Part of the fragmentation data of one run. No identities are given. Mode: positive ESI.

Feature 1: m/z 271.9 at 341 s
115.1 53
175.4 62
176.9 92
180.0 50
228.6 48
232.9 49
235.0 100
239.4 58
248.0 49
250.4 49
253.9 49
256.9 50
269.9 60
270.4 47

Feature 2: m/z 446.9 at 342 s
295.8 95
319.0 81
333.8 85
350.2 83
356.3 100
359.2 80
359.9 92
362.8 86
364.2 83
387.8 80
403.2 98
415.5 78
417.3 93
426.5 85

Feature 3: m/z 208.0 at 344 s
126.0 72
139.0 54
144.0 35
148.9 67
164.0 42
167.0 56
171.4 37
173.9 36
175.5 39
175.9 66
177.4 36
185.0 100
187.0 52
203.7 41

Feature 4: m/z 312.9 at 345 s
234.9 27
250.9 34
256.9 34
265.4 26
270.4 29
276.9 62
287.9 34
290.9 36
291.9 26
294.9 100
295.9 45
297.2 29
301.9 29
312.9 70

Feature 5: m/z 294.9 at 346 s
158.9 39
214.9 100
223.9 41
232.9 65
244.0 36
251.9 39
254.9 36
256.9 41
260.9 40
260.9 39
268.1 38
268.4 39
269.9 47
295.1 41

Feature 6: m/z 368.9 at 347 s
134.9 50
252.1 48
261.9 55
268.1 53
270.9 50
297.9 65
299.9 51
311.5 57
330.5 55
330.9 100
331.9 60
333.9 48
341.4 70
342.2 61

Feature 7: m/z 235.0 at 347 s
152.9 41
162.1 36
165.5 41
173.9 42
175.1 36
177.4 43
182.9 59
198.9 53
205.9 40
210.0 50
216.8 41
221.1 41
222.9 36
235.0 100

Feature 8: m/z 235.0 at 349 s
132.9 19
173.9 31
183.4 18
200.9 25
201.9 18
203.0 19
205.5 19
207.9 20
208.9 27
210.0 23
211.5 18
216.4 19
217.9 23
235.0 100

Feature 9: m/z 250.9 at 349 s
146.0 19
154.9 21
158.9 21
165.9 18
184.9 21
187.4 19
192.0 19
198.9 36
200.9 38
214.9 23
216.9 27
217.9 29
229.9 24
234.9 100

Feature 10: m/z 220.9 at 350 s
116.9 55
139.0 64
154.0 51
162.0 55
162.9 100
163.5 59
171.0 54
180.9 57
180.9 89
183.9 46
197.0 46
199.0 53
200.0 50
217.0 44

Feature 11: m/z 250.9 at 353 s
155.9 26
158.9 25
184.5 34
193.9 25
198.9 46
204.9 29
209.1 29
216.9 88
218.0 28
218.1 28
221.9 33
230.9 48
231.4 29
235.0 100

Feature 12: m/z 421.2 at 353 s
100.1 65
122.9 54
147.0 75
239.9 57
311.2 53
332.2 49
350.9 48
356.9 51
362.9 54
372.4 48
377.9 58
392.3 51
408.9 60
421.2 100

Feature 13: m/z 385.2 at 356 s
145.0 17
192.8 4
249.3 4
263.2 10
313.2 51
314.2 11
315.2 5
316.5 4
321.3 4
336.9 4
343.2 4
364.9 5
366.9 4
385.2 100

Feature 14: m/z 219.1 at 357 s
111.0 93
129.0 100
135.0 95
160.0 68
161.0 99
194.5 51
196.6 49
199.0 58
201.0 56
203.5 48
208.4 49
210.8 59
217.1 51
219.1 52

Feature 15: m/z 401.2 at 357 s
111.0 64
204.9 30
236.9 29
261.2 39
274.9 30
292.9 32
317.0 36
326.9 30
329.9 35
337.8 31
338.4 35
372.1 42
376.0 31
401.2 100

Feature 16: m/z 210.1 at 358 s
111.0 50
117.0 52
126.0 97
127.0 47
143.9 48
144.0 48
158.4 50
161.0 92
164.1 54
167.0 52
176.0 54
182.4 49
185.0 100
210.1 66

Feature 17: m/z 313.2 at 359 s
128.6 40
207.9 45
238.9 38
260.4 40
276.9 100
277.9 56
278.9 40
283.9 38
292.4 41
294.9 88
294.9 40
302.1 44
312.9 51
313.2 39

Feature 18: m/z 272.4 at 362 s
206.9 43
216.9 100
220.1 42
226.9 42
230.9 46
232.9 62
233.9 38
234.9 96
252.4 48
253.0 75
258.0 71
260.9 46
262.2 49
269.9 39

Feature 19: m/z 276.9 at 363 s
146.8 10
176.9 10
183.9 17
199.0 13
203.9 11
211.4 12
216.9 22
224.9 12
235.0 100
241.0 11
251.4 14
252.9 11
253.0 18
258.0 34

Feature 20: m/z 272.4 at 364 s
135.0 56
191.9 56
203.5 60
203.9 62
224.2 59
232.9 98
235.0 93
235.4 55
241.9 58
245.4 67
245.6 68
248.9 59
253.2 65
258.0 100

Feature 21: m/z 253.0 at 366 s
108.7 19
154.9 19
185.9 21
191.9 20
198.9 33
214.9 35
216.9 27
224.9 20
225.4 22
230.9 20
234.9 100
235.9 32
236.4 20
237.0 20

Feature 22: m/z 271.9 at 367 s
158.9 89
182.9 52
186.9 52
214.4 46
214.9 50
226.9 54
228.6 57
230.9 100
231.4 51
235.0 52
239.9 50
260.9 50
265.9 51
271.9 62

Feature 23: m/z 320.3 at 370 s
177.8 60
186.9 45
230.9 41
232.9 45
234.9 48
255.1 49
272.9 53
274.4 43
290.9 57
293.9 45
297.9 41
307.4 48
318.6 42
320.3 100

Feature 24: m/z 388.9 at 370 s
193.1 46
238.9 58
300.4 63
306.9 57
308.9 100
320.9 60
329.9 100
333.9 67
338.9 62
340.9 51
346.9 68
367.9 46
367.9 48
372.9 48

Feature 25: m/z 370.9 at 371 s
237.1 51
243.5 47
289.4 57
296.5 44
305.4 46
306.4 47
309.6 53
320.9 55
336.9 100
338.9 48
351.4 47
354.9 71
369.3 46
371.2 67

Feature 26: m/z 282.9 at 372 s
128.0 40
198.0 38
214.4 42
230.9 37
235.6 39
237.9 35
244.0 36
254.9 38
260.9 77
269.9 100
270.4 40
272.6 35
276.6 44
283.2 50

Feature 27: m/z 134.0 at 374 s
96.8 12
98.0 100
106.1 26
116.0 43
116.9 87
117.0 22
117.9 40
118.0 33
119.5 39
125.0 48
134.0 99
134.1 49

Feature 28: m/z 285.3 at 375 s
95.1 49
215.9 55
233.9 47
234.9 49
236.9 45
242.9 46
246.9 49
257.5 62
258.8 46
261.4 68
264.2 50
269.9 100
271.6 61
281.5 47

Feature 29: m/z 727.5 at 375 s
370.5 25
522.4 28
548.4 27
567.3 32
578.8 32
580.0 33
589.6 32
603.4 27
608.7 28
616.9 26
682.7 27
691.2 45
694.9 25
727.5 100

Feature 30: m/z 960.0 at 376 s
507.8 29
542.4 26
684.7 28
758.7 21
786.7 23
799.6 26
814.7 43
850.6 21
868.6 19
886.6 36
900.6 30
904.6 24
955.9 37
960.0 100

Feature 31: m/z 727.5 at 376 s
450.3 45
487.8 37
488.3 40
510.8 38
512.0 45
517.1 46
584.7 32
616.8 40
631.7 39
635.8 50
664.8 44
672.7 40
727.5 100
727.5 33

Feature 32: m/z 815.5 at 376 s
515.3 21
663.7 13
672.0 19
693.2 18
714.2 31
720.7 14
726.1 17
738.2 20
741.2 15
752.8 16
812.0 14
814.0 24
815.5 100
815.6 18

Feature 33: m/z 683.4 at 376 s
287.1 30
509.8 42
527.3 29
567.1 23
568.3 26
580.1 20
614.8 30
624.7 19
625.1 20
626.8 23
662.8 31
670.7 22
679.4 23
683.4 100

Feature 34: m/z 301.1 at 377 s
183.0 23
200.4 26
212.0 24
214.4 24
216.4 23
234.4 23
269.0 27
269.4 28
270.4 31
274.9 25
279.2 30
279.7 26
288.9 25
301.1 100

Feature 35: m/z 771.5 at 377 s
271.1 20
479.8 27
490.3 20
520.3 31
573.2 25
601.5 22
617.3 32
628.7 25
644.2 27
646.7 23
693.7 21
720.7 21
727.2 32
771.5 100

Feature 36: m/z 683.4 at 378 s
145.1 26
419.2 18
471.0 18
546.4 24
549.4 26
558.7 18
560.3 25
565.4 26
576.8 19
584.8 26
594.9 20
597.3 17
683.3 32
683.4 100

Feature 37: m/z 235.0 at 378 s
118.6 23
165.9 28
174.4 22
176.5 22
181.4 22
183.4 29
198.9 35
200.9 36
210.0 33
212.5 26
213.0 23
213.6 25
216.9 71
235.0 100

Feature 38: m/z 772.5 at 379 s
114.9 34
422.3 97
438.9 100
494.8 52
641.0 39
687.2 58
687.7 66
698.4 44
702.2 39
702.7 52
722.7 44
767.5 34
772.5 67
772.6 42

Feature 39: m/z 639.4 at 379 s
267.2 33
368.9 30
398.0 29
410.8 34
466.9 29
476.8 29
482.9 32
495.4 32
524.7 38
546.8 29
546.8 35
550.3 32
573.8 32
639.4 100

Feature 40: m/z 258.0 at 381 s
143.0 55
152.0 45
198.9 56
201.9 58
216.9 100
225.9 56
228.9 50
231.4 54
231.9 54
234.9 87
235.9 73
253.0 70
254.9 90
258.0 82

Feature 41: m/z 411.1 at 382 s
296.8 74
300.9 71
317.2 60
319.8 68
323.2 64
341.2 96
349.4 79
357.9 65
368.9 61
371.9 76
390.8 90
409.2 86
411.1 100
411.1 65

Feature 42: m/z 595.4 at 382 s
195.1 34
287.9 26
311.2 28
313.3 25
371.9 26
404.8 35
439.3 27
441.3 27
466.9 27
521.1 31
522.8 26
524.8 27
535.8 31
595.4 100

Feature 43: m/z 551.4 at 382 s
303.2 39
351.9 52
395.8 49
425.2 41
439.5 39
451.1 43
451.5 49
463.8 50
489.3 41
491.1 47
507.8 42
508.5 46
551.4 100
551.7 48

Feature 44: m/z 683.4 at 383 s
111.0 8
277.9 8
315.2 8
427.3 8
453.8 8
454.9 8
480.8 10
520.8 7
538.5 8
544.3 10
567.8 9
591.5 9
626.1 8
683.4 100

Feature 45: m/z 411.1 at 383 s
265.3 31
288.6 49
291.3 37
297.9 36
341.2 35
348.2 36
350.9 32
356.3 34
363.4 42
370.9 31
386.4 32
388.9 31
398.8 32
411.1 100

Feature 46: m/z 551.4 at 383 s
244.9 30
287.2 21
379.5 30
398.4 24
426.8 19
440.8 31
442.8 23
457.8 24
461.5 21
464.5 25
470.8 28
514.0 19
518.2 21
551.4 100

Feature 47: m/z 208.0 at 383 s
98.0 30
121.0 34
153.1 30
157.9 39
162.0 35
167.0 26
167.9 39
174.5 26
180.9 27
184.0 33
185.0 100
191.9 28
194.0 32
202.4 28

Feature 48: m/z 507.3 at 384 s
279.2 24
354.8 29
389.9 31
395.8 25
409.4 30
429.8 26
430.8 27
438.3 26
442.2 26
456.8 33
460.8 25
468.8 29
507.3 100
507.4 29

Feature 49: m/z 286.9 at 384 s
184.5 52
192.9 58
198.9 72
199.2 58
215.4 46
234.9 47
237.0 51
243.9 66
244.9 91
252.4 67
261.9 100
263.9 52
279.4 47
286.9 47

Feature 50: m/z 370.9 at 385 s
180.9 51
274.8 52
283.9 56
298.4 51
308.9 55
318.9 53
320.9 56
334.0 50
336.9 64
339.9 63
354.9 100
355.9 53
357.9 60
359.9 72

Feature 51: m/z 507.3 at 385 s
131.0 32
163.1 26
242.9 26
299.4 24
304.8 25
342.9 29
343.1 26
367.9 33
369.3 23
369.4 27
414.4 25
452.3 31
507.3 100
507.3 37

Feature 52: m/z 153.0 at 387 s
111.0 30
115.2 36
116.9 42
124.1 28
129.0 28
130.0 26
131.0 30
134.0 38
134.9 100
136.0 40
136.9 27
137.0 34
150.5 37
152.9 44

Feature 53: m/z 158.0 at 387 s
97.5 72
98.0 42
103.7 52
107.0 69
116.0 55
117.0 96
125.0 100
125.0 66
127.0 27
134.0 62
139.0 12
143.0 49
143.5 58
147.0 49

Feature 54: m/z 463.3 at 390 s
186.1 22
199.1 20
293.1 21
368.9 25
387.8 20
400.9 20
403.8 20
404.9 22
405.4 25
408.8 26
420.3 29
424.9 25
463.3 100
463.4 21

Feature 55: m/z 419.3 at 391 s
124.3 19
282.9 24
284.9 18
288.9 18
295.2 23
297.9 23
299.9 19
330.4 20
341.9 19
350.4 18
376.4 18
383.4 18
394.0 20
419.3 100

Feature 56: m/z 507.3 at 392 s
171.1 11
199.9 6
209.3 6
259.1 6
287.1 6
381.4 7
425.8 7
431.5 8
435.2 7
439.5 7
455.3 6
489.9 9
500.8 7
507.3 100

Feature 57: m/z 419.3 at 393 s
311.9 20
329.9 16
336.8 16
350.9 21
355.9 18
357.9 16
365.4 17
377.2 23
379.2 25
380.9 18
389.4 19
402.0 17
419.2 21
419.3 100

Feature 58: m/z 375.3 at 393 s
264.9 32
270.9 29
282.8 34
285.9 29
313.2 37
316.2 31
318.9 30
323.9 35
336.9 33
343.9 31
351.2 33
354.9 57
364.8 33
375.3 100

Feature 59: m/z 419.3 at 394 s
252.5 14
258.4 13
299.9 15
327.7 16
330.9 13
338.9 15
347.9 18
355.8 16
359.5 17
360.4 14
370.9 18
407.8 14
419.2 20
419.3 100

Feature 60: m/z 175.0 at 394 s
117.0 34
118.0 35
125.9 35
126.0 31
134.0 36
139.0 31
143.0 34
153.1 36
157.0 68
157.0 40
173.0 41
173.1 45
175.0 100
175.1 32

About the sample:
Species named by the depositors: Montastraea annularis
Acquired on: maXis
Method: maXis
Study: M annularis microbial community isolates
